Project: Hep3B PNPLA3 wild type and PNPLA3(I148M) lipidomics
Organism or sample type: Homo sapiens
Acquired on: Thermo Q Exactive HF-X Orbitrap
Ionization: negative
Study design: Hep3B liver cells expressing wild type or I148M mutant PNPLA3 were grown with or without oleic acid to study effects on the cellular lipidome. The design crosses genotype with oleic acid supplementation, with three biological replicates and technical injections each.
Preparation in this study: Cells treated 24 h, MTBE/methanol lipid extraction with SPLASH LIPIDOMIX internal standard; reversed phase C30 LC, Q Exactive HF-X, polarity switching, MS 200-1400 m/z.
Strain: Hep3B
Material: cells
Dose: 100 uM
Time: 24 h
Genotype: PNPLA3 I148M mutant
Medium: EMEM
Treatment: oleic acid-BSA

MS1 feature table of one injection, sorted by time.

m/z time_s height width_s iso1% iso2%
1491.089 656 1.5e5 9 - -
795.013 657 3.8e5 7 - -
924.500 657 3.3e5 7 - -
783.102 657 2.2e5 5 - -
796.031 657 1.9e5 5 - -
1589.058 657 1.9e5 8 - -
1601.038 657 1.6e5 4 - -
795.058 657 1.6e5 6 - -
872.484 657 1.5e5 9 - -
1479.110 657 1.2e5 10 - -
782.113 658 3.3e5 7 - -
834.529 658 1.5e5 10 - -
302.830 658 1.5e5 10 - -
788.941 659 3.5e5 9 117 -
714.564 659 2.0e5 8 - -
902.510 659 1.7e5 10 - -
720.498 660 3.2e5 8 64 -
1588.056 660 2.2e5 9 - -
890.525 660 1.4e5 10 - -
718.531 661 3.2e5 12 - -
1570.085 661 2.5e5 5 108 -
906.503 661 3.3e5 15 - -
686.485 662 1.8e5 18 - -
793.535 663 2.4e5 17 - -
777.165 663 1.4e5 11 - -
302.834 663 9.9e4 8 - -
846.539 664 2.7e5 13 - -
1577.082 664 2.5e5 9 - -
248.973 664 1.8e5 21 - -
776.677 665 2.6e5 6 - -
777.944 665 2.3e5 5 - -
782.533 665 2.3e5 6 - -
1608.117 665 2.1e5 5 - -
860.505 665 1.7e5 10 - -
782.930 665 1.6e5 7 - -
455.409 665 1.3e5 7 - -
782.887 667 3.3e5 13 - -
937.582 667 3.3e5 4 76 -
770.280 667 3.3e5 13 - -
767.544 667 2.8e5 9 - -
873.550 667 2.4e5 8 - -
795.978 667 1.7e5 4 - -
771.269 667 1.6e5 15 - -
758.535 668 3.6e5 9 - -
907.508 668 2.2e5 10 - -
1635.142 668 2.1e5 6 - -
1447.057 668 1.7e5 7 - -
756.479 668 1.6e5 6 - -
1567.076 669 3.7e5 8 - -
838.544 669 1.6e5 10 - -
787.549 670 2.5e5 10 - -
1669.125 671 3.5e5 10 - -
1446.053 671 2.3e5 6 - -
1592.088 672 3.3e5 9 - -
711.497 672 2.2e5 11 - -
215.388 672 1.9e5 4 - -
809.227 673 2.5e5 13 - -
795.975 673 2.4e5 9 - -
744.546 673 2.4e5 18 - -
689.561 674 3.6e5 7 49 -
1546.084 674 3.5e5 10 98 -
200.640 674 2.1e5 15 - -
200.645 674 1.9e5 19 - -
868.466 675 2.2e5 5 - -
932.520 675 1.7e5 14 - -
302.828 675 1.7e5 16 - -
637.486 675 2.7e5 7 - -
1519.075 675 2.5e5 3 - -
1473.068 675 2.4e5 8 - -
738.886 676 1.6e5 5 - -
1625.063 678 3.6e5 7 121 69
1526.040 678 3.5e5 9 85 -
758.402 679 3.7e5 7 - -
1648.071 679 3.5e5 5 - -
221.638 679 2.8e5 6 - -
731.623 679 2.3e5 21 - -
878.913 680 3.6e5 3 - -
1525.096 680 2.0e5 12 - -
222.878 680 1.7e5 8 - -
325.184 681 2.9e5 22 - -
766.572 681 2.9e5 7 - -
764.151 681 2.4e5 10 - -
747.615 681 3.2e5 39 - -
302.831 681 2.6e5 15 - -
221.644 681 2.4e5 5 - -
473.282 682 2.3e5 10 - -
1669.125 683 2.0e5 4 - -
773.574 683 1.7e5 8 - -
299.919 685 3.7e5 5 - -
226.978 685 2.1e5 6 - -
900.499 685 1.3e5 19 - -
200.640 685 1.1e5 8 - -
743.633 685 1.0e5 4 - -
1544.089 686 2.9e5 10 139 73
1556.069 686 2.6e5 7 - -
848.545 686 2.0e5 11 - -
849.550 686 2.0e5 11 - -
1519.077 686 1.9e5 10 - -
397.369 686 8.6e4 16 - -
1472.071 687 1.4e5 8 - -
339.200 687 1.3e5 25 - -
1507.058 687 9.2e4 11 - -
815.563 687 8.3e4 15 - -
1578.072 688 1.4e5 6 - -
816.556 688 9.0e4 4 - -
854.515 688 2.4e5 14 51 -
1570.102 688 2.3e5 9 87 -
1586.136 688 2.1e5 10 - -
783.500 688 2.1e5 15 - -
835.571 688 1.5e5 12 - -
1612.150 689 1.1e5 10 146 -
1592.085 689 7.2e4 12 - -
814.537 690 1.8e5 5 - -
701.585 690 1.5e5 51 - -
769.561 691 2.8e5 20 - -
1587.140 691 2.0e5 12 - -
775.598 691 1.5e5 13 - -
832.587 691 1.4e5 11 - -
743.595 691 1.3e5 19 - -
844.467 691 1.2e5 12 - -
829.012 691 8.9e4 8 - -
207.144 691 7.2e4 12 - -
844.532 692 2.4e5 21 - -
411.384 692 1.3e5 22 - -
1500.091 692 1.2e5 12 - -
1594.102 693 1.6e5 12 98 -
958.534 693 1.2e5 10 - -
1552.056 694 2.2e5 8 - -
814.560 694 1.3e5 19 - -
1528.052 694 1.1e5 9 - -
1531.090 694 1.0e5 10 - -
743.633 694 7.6e4 8 - -
202.633 694 5.4e4 10 - -
735.582 695 2.2e5 11 - -
1499.087 695 1.9e5 12 - -
1568.088 695 1.5e5 9 86 -
734.687 695 1.3e5 4 - -
746.432 695 1.3e5 5 - -
1554.064 695 1.3e5 7 - -
812.581 695 1.0e5 6 - -
938.535 695 9.3e4 16 - -
723.497 695 8.5e4 5 - -
803.845 695 8.4e4 5 - -
313.239 695 7.4e4 6 - -
810.112 695 7.0e4 9 - -
901.502 695 6.4e4 10 - -
202.637 695 4.1e4 4 - -
876.500 696 2.4e5 11 56 -
870.482 696 2.3e5 15 49 -
841.522 696 2.2e5 7 43 -
878.514 696 2.0e5 11 43 -
1482.051 696 1.7e5 5 85 67
763.600 696 1.7e5 10 - -
1525.101 696 1.7e5 8 - -
740.889 696 1.5e5 6 - -
860.584 696 1.3e5 17 - -
727.601 696 9.6e4 7 - -
1622.060 696 8.7e4 4 - -
1566.070 696 7.7e4 11 - -
344.979 696 7.3e4 55 - -
895.487 696 7.2e4 6 - -
207.088 696 6.3e4 31 - -
219.878 696 5.8e4 12 - -
864.576 696 2.3e5 21 - -
964.551 696 1.1e5 23 - -
1596.114 696 7.9e4 10 - -
232.931 696 6.7e4 10 - -
938.469 696 6.5e4 9 - -
474.285 696 6.2e4 9 - -
777.634 697 2.5e5 62 - -
814.500 697 1.0e5 9 68 -
1530.073 697 6.3e4 8 - -
726.508 698 2.1e5 7 44 -
800.545 698 2.0e5 15 - -
899.568 698 7.6e4 10 - -
482.336 698 6.5e4 18 - -
302.833 698 6.3e4 31 - -
840.577 701 3.2e5 15 54 16
705.527 701 9.5e4 9 - -
1494.130 701 8.9e4 16 - -
816.557 701 8.5e4 3 - -
801.549 701 7.0e4 7 - -
203.060 701 5.7e4 46 - -
840.517 701 5.1e4 4 - -
1563.131 702 1.1e5 4 76 -
872.554 702 7.4e4 11 - -
734.535 703 1.5e5 11 - -
1582.183 703 1.3e5 11 - -
483.442 703 9.9e4 56 - -
1529.148 703 7.9e4 6 - -
796.642 703 7.0e4 5 - -
359.071 703 5.6e4 9 - -
773.576 703 5.5e4 8 - -
1517.143 704 9.6e4 8 95 -
995.549 704 8.7e4 10 - -
749.533 704 8.1e4 7 - -
792.071 704 5.6e4 7 - -
791.083 705 1.4e5 11 - -
804.207 705 1.3e5 11 - -
758.580 705 1.2e5 4 - -
